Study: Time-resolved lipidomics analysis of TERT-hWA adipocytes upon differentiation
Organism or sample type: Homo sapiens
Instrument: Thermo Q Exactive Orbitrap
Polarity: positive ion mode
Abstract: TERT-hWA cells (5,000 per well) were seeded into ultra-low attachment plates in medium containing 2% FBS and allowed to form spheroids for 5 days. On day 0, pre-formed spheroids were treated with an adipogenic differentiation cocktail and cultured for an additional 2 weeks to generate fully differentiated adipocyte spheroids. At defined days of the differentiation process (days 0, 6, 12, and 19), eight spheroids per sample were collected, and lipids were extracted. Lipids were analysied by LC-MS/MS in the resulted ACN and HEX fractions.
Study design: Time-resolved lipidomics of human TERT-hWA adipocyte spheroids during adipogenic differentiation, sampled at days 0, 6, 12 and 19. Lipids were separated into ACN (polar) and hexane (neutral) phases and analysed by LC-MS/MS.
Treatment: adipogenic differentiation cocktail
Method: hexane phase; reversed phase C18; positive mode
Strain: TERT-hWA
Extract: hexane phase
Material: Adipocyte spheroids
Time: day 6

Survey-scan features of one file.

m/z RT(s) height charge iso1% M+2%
432.196 134 8.4e4 - - -
278.269 134 8.2e4 - - -
253.216 134 3.7e4 - - -
283.226 134 2.7e4 - - -
516.354 134 2.6e4 - - -
358.781 134 2.2e4 - - -
298.274 134 2.2e4 - - -
356.316 134 2.1e4 - - -
456.333 134 1.5e4 - - -
378.322 137 1.7e5 1 21 -
350.290 137 7.1e4 - - -
325.237 137 5.9e4 - - -
279.196 137 5.1e4 - - -
498.401 137 3.0e4 - - -
473.346 137 2.7e4 - - -
574.433 137 2.3e4 - - -
408.333 137 1.9e4 - - -
322.812 137 1.7e4 - - -
360.238 137 1.6e4 - - -
425.215 140 2.4e5 - - -
420.260 140 5.0e4 - - -
497.425 140 4.9e4 - - -
300.822 140 2.7e4 - - -
454.374 140 2.6e4 - - -
404.839 140 2.5e4 - - -
338.849 140 2.1e4 - - -
338.218 140 1.6e4 - - -
289.216 140 1.6e4 - - -
530.406 142 1.2e5 - - -
628.464 142 7.8e4 - - -
429.319 142 6.7e4 - - -
334.295 142 5.2e4 - - -
507.330 142 3.2e4 - - -
406.317 142 2.6e4 - - -
485.358 142 1.9e4 - - -
281.843 142 1.7e4 - - -
378.285 145 9.5e4 1 21 -
323.222 145 7.1e4 - - -
307.191 145 5.3e4 - - -
407.337 145 4.0e4 - - -
441.321 145 3.6e4 - - -
318.166 145 3.2e4 - - -
408.781 145 2.6e4 - - -
273.225 145 2.6e4 - - -
293.248 145 2.6e4 - - -
324.809 145 2.1e4 - - -
584.438 148 1.1e5 - - -
305.269 148 9.2e4 - - -
463.303 148 4.2e4 - - -
385.293 148 3.4e4 - - -
410.348 148 2.4e4 - - -
481.357 148 2.1e4 - - -
283.840 148 1.9e4 - - -
326.306 148 1.8e4 - - -
368.280 150 2.6e5 1 27 -
540.412 150 1.5e5 - - -
397.295 150 1.4e5 1 29 -
287.222 150 1.2e5 - - -
294.866 150 8.1e4 - - -
309.204 150 7.6e4 - - -
305.211 150 6.9e4 - - -
419.277 150 6.2e4 - - -
336.291 150 5.6e4 - - -
368.316 150 5.2e4 - - -
346.881 150 4.8e4 - - -
348.275 150 3.3e4 - - -
259.123 150 3.1e4 - - -
376.342 150 2.2e4 - - -
271.154 150 2.1e4 - - -
350.306 150 1.9e4 - - -
292.212 150 1.6e4 - - -
340.249 153 2.4e5 1 20 -
308.222 153 1.4e5 - - -
375.251 153 6.8e4 - - -
311.221 153 6.0e4 - - -
265.180 153 5.7e4 - - -
776.573 153 4.9e4 - - -
341.267 153 4.0e4 - - -
291.232 153 3.8e4 - - -
364.850 153 2.1e4 - - -
491.375 153 2.0e4 - - -
350.254 153 1.7e4 - - -
496.385 156 2.2e5 - - -
732.548 156 8.1e4 - - -
330.301 156 5.7e4 - - -
289.238 156 5.5e4 - - -
353.268 156 5.4e4 - - -
306.264 156 4.7e4 - - -
362.866 156 4.5e4 - - -
442.337 156 2.7e4 - - -
294.878 156 2.5e4 - - -
354.301 159 2.4e5 1 25 -
360.230 159 2.1e5 - - -
326.269 159 1.9e5 1 25 -
331.224 159 1.3e5 1 19 -
688.522 159 9.6e4 1 39 -
444.324 159 8.6e4 - - -
560.417 159 2.7e4 - - -
526.398 159 2.5e4 - - -
378.839 159 2.2e4 - - -
344.280 159 2.1e4 - - -
307.225 159 1.6e4 - - -
486.344 161 6.3e4 - - -
342.301 161 5.7e4 - - -
352.248 161 5.0e4 - - -
516.391 161 4.7e4 - - -
285.243 161 4.4e4 - - -
482.370 161 3.7e4 - - -
702.537 161 3.7e4 - - -
311.295 161 3.3e4 - - -
352.825 161 2.9e4 - - -
543.341 161 1.9e4 - - -
410.783 161 1.8e4 - - -
330.228 161 1.6e4 - - -
275.124 161 1.4e4 - - -
452.359 164 2.5e5 1 28 -
644.495 164 1.5e5 - - -
299.222 164 6.3e4 - - -
372.311 164 2.3e4 - - -
600.469 167 2.1e5 1 35 -
472.364 167 6.1e4 - - -
659.514 167 2.7e4 - - -
305.247 167 1.6e4 - - -
442.317 169 6.8e4 - - -
428.338 169 5.7e4 - - -
554.427 169 4.4e4 - - -
418.353 169 2.8e4 - - -
309.242 169 2.2e4 - - -
380.199 169 1.9e4 - - -
371.316 169 1.8e4 - - -
402.322 169 1.8e4 - - -
408.333 172 2.5e5 1 22 -
436.364 172 5.1e4 - - -
615.488 172 4.5e4 - - -
378.301 172 4.3e4 - - -
488.799 172 2.3e4 - - -
454.329 172 1.7e4 - - -
388.271 175 1.5e5 - - -
648.469 175 8.4e4 - - -
321.243 175 6.4e4 - - -
412.343 175 6.0e4 - - -
384.311 175 5.4e4 - - -
422.809 175 2.2e4 - - -
336.238 175 2.0e4 - - -
277.216 175 1.9e4 - - -
398.291 177 8.1e4 - - -
510.401 177 5.9e4 - - -
426.323 177 3.4e4 - - -
372.348 177 2.6e4 - - -
350.291 177 2.6e4 - - -
430.317 180 1.6e5 - - -
392.337 180 7.5e4 - - -
544.386 180 6.1e4 - - -
416.302 180 3.9e4 - - -
295.957 180 2.4e4 - - -
604.443 183 1.7e5 - - -
407.270 183 1.2e5 - - -
323.222 183 1.1e5 - - -
386.291 183 1.0e5 - - -
402.286 183 8.8e4 - - -
415.187 183 4.4e4 - - -
445.121 183 2.6e4 - - -
267.160 183 2.1e4 - - -
306.243 185 1.4e5 - - -
466.375 185 7.8e4 - - -
366.264 185 3.3e4 - - -
346.296 185 2.6e4 - - -
321.206 185 2.5e4 - - -
390.799 185 1.9e4 - - -
457.278 185 1.7e4 - - -
508.189 188 2.5e5 1 45 27
480.158 188 1.6e5 1 39 25
463.131 188 1.3e5 1 39 23
500.359 188 8.2e4 - - -
376.191 188 4.6e4 - - -
303.232 188 4.1e4 - - -
348.290 188 2.8e4 - - -
370.129 188 2.6e4 - - -
340.321 188 1.9e4 - - -
324.202 188 1.7e4 - - -
329.245 190 2.3e5 1 18 -
289.253 190 1.3e5 - - -
363.311 190 1.3e5 - - -
320.280 190 1.1e5 - - -
530.370 190 7.5e4 - - -
303.253 190 4.2e4 - - -
485.113 190 2.5e4 - - -
255.211 190 2.3e4 - - -
746.563 190 2.3e4 - - -
297.083 190 2.1e4 - - -
254.197 190 1.9e4 - - -
336.290 193 1.0e5 - - -
348.311 193 8.5e4 - - -
313.214 193 6.2e4 - - -
273.221 193 4.8e4 - - -
472.827 193 2.1e4 - - -
299.351 193 2.0e4 - - -
258.243 193 1.7e4 - - -
456.333 196 1.0e5 - - -
422.348 196 9.6e4 - - -
358.296 196 8.4e4 - - -
313.238 196 7.8e4 - - -
352.321 196 3.5e4 - - -
470.813 196 3.2e4 - - -
298.238 196 2.3e4 - - -
381.225 198 2.5e5 - - -
397.199 198 1.2e5 - - -
253.180 198 1.1e5 - - -
432.369 198 5.5e4 - - -
341.267 198 3.3e4 - - -
409.293 198 2.4e4 - - -
430.390 198 2.3e4 - - -
272.150 198 2.0e4 - - -
288.254 198 1.7e4 - - -
307.304 201 6.5e4 - - -
356.316 201 5.5e4 - - -
368.265 201 1.8e4 - - -
418.317 204 1.9e5 - - -
390.286 204 1.2e5 - - -
452.338 204 7.0e4 1 31 -
352.234 204 2.3e4 - - -
451.326 204 2.3e4 - - -
401.411 204 2.3e4 - - -
365.816 204 2.2e4 - - -
368.810 204 2.2e4 - - -
338.254 204 2.1e4 - - -
448.364 206 1.7e5 - - -
311.256 206 1.1e5 - - -
412.306 206 9.4e4 - - -
390.301 206 7.3e4 - - -
500.396 206 7.2e4 - - -
359.222 206 4.6e4 - - -
291.196 206 3.2e4 - - -
371.102 206 2.7e4 - - -
406.353 206 2.5e4 - - -
314.780 206 2.0e4 - - -
271.170 206 1.9e4 - - -
492.333 209 1.1e5 - - -
378.322 209 9.0e4 - - -
429.263 209 7.4e4 - - -
446.349 209 6.9e4 - - -
466.411 209 4.9e4 - - -
659.514 209 2.7e4 - - -
392.796 209 2.7e4 - - -
538.800 209 2.5e4 - - -
318.243 209 1.9e4 - - -
281.843 209 1.7e4 - - -
309.284 209 1.7e4 - - -
444.288 212 3.5e4 - - -
269.175 212 2.8e4 - - -
359.860 212 2.0e4 - - -
291.872 212 1.7e4 - - -
333.300 214 1.3e5 - - -
344.228 214 4.0e4 - - -
428.199 214 3.9e4 - - -
539.320 214 3.2e4 - - -
346.296 214 2.9e4 - - -
550.845 214 2.0e4 - - -
290.233 214 1.8e4 - - -
422.809 214 1.8e4 - - -
375.196 217 1.5e5 - - -
456.231 217 1.1e5 1 27 -
456.369 217 9.1e4 - - -
368.280 217 7.0e4 - - -
335.222 217 5.7e4 - - -
396.312 217 4.8e4 - - -
426.842 217 4.4e4 - - -
414.868 217 3.9e4 - - -
402.301 217 3.5e4 - - -
416.813 217 3.3e4 - - -
344.316 217 3.3e4 - - -
402.358 217 3.1e4 - - -
343.227 217 2.5e4 - - -
389.269 217 2.4e4 - - -
683.368 217 2.4e4 - - -
484.801 217 2.3e4 - - -
692.836 217 2.0e4 - - -
294.207 217 1.8e4 - - -
513.323 217 1.7e4 - - -
380.280 220 7.5e4 - - -
271.033 220 5.4e4 - - -
303.272 220 2.6e4 - - -
330.009 220 2.4e4 - - -
404.821 220 2.3e4 - - -
604.791 220 2.0e4 - - -
395.357 222 1.0e5 - - -
416.374 222 3.3e4 - - -
362.327 222 2.9e4 - - -
760.579 222 2.8e4 - - -
498.278 222 2.7e4 - - -
536.166 222 2.7e4 - - -
375.067 222 2.3e4 - - -
423.388 222 2.1e4 - - -
476.317 225 1.2e5 - - -
397.238 225 3.5e4 - - -
261.222 225 2.7e4 - - -
579.427 225 2.3e4 - - -
335.256 225 1.8e4 - - -
374.327 228 3.9e4 - - -
437.876 228 2.9e4 - - -
385.235 228 2.5e4 - - -
490.870 228 2.5e4 - - -
297.279 228 2.3e4 - - -
347.316 228 2.0e4 - - -
362.853 230 5.4e4 - - -
475.374 233 1.8e5 - - -
288.922 233 1.3e5 - - -
672.526 233 9.6e4 - - -
658.511 233 9.0e4 - - -
356.910 233 6.4e4 - - -
411.173 233 6.1e4 - - -
482.856 233 6.0e4 - - -
275.237 233 5.6e4 - - -
332.332 233 4.0e4 - - -
450.283 236 1.9e5 - - -
270.280 236 1.9e5 - - -
474.343 236 1.8e5 - - -
422.385 236 1.5e5 - - -
412.343 236 1.4e5 - - -
328.358 236 1.1e5 - - -
628.500 236 1.0e5 1 44 -
480.354 236 9.7e4 - - -
571.462 236 9.4e4 - - -
440.870 236 9.0e4 - - -
508.858 236 8.4e4 - - -
398.400 236 7.1e4 - - -
304.300 236 7.0e4 - - -
332.840 236 6.8e4 - - -
370.369 236 6.8e4 - - -
287.155 236 6.4e4 - - -
378.358 239 1.7e5 1 19 -
304.895 239 1.3e5 - - -
296.244 239 7.7e4 - - -
348.826 239 7.4e4 - - -
356.389 239 7.1e4 - - -
450.322 239 6.2e4 - - -
422.291 239 5.6e4 - - -
329.361 239 5.1e4 - - -
654.333 239 4.9e4 - - -
274.165 239 3.4e4 - - -
630.805 239 3.2e4 - - -
251.000 239 2.9e4 - - -
285.335 239 2.9e4 - - -
354.822 239 2.8e4 - - -
271.116 239 2.7e4 - - -
357.243 241 2.4e5 - - -
301.180 241 2.1e5 - - -
356.353 241 6.7e4 - - -
454.331 241 6.3e4 - - -
430.841 241 5.5e4 - - -
299.258 241 3.7e4 - - -
566.816 241 2.9e4 - - -
280.249 241 2.6e4 - - -
584.474 244 1.8e5 1 37 -
369.385 244 4.9e4 - - -
682.364 244 4.7e4 - - -
423.290 244 3.6e4 - - -
352.825 244 3.0e4 - - -
363.311 244 2.6e4 - - -
380.280 246 3.9e4 - - -
273.221 246 3.6e4 - - -
334.295 246 3.1e4 - - -
422.348 246 3.1e4 - - -
394.295 246 3.1e4 - - -
285.222 246 2.5e4 - - -
430.236 249 2.5e5 - - -
405.183 249 2.1e5 - - -
290.867 249 1.1e5 - - -
398.270 249 8.3e4 - - -
440.317 249 7.8e4 - - -
466.411 249 3.6e4 - - -
286.202 249 2.8e4 - - -
349.238 249 2.6e4 - - -
336.852 249 2.4e4 - - -
283.176 249 2.2e4 - - -
576.845 249 2.0e4 - - -
582.208 252 2.5e5 1 49 30
311.295 252 3.7e4 - - -
378.322 252 3.5e4 - - -
644.495 252 3.2e4 - - -
319.285 252 3.2e4 - - -
400.379 252 3.0e4 - - -
378.335 252 2.6e4 - - -
313.274 255 9.4e4 - - -
371.102 255 5.9e4 - - -
601.440 255 3.9e4 - - -
524.452 255 2.4e4 - - -
372.882 257 6.9e4 - - -
414.868 257 4.2e4 - - -
372.347 257 3.4e4 - - -
537.151 257 2.8e4 - - -
337.315 257 2.4e4 - - -
330.301 260 1.7e5 1 20 -
335.256 260 7.6e4 - - -
295.263 260 5.3e4 - - -
506.329 260 3.2e4 - - -
460.784 260 2.4e4 - - -
272.150 260 2.1e4 - - -
401.306 263 2.1e5 - - -
256.264 263 1.3e5 - - -
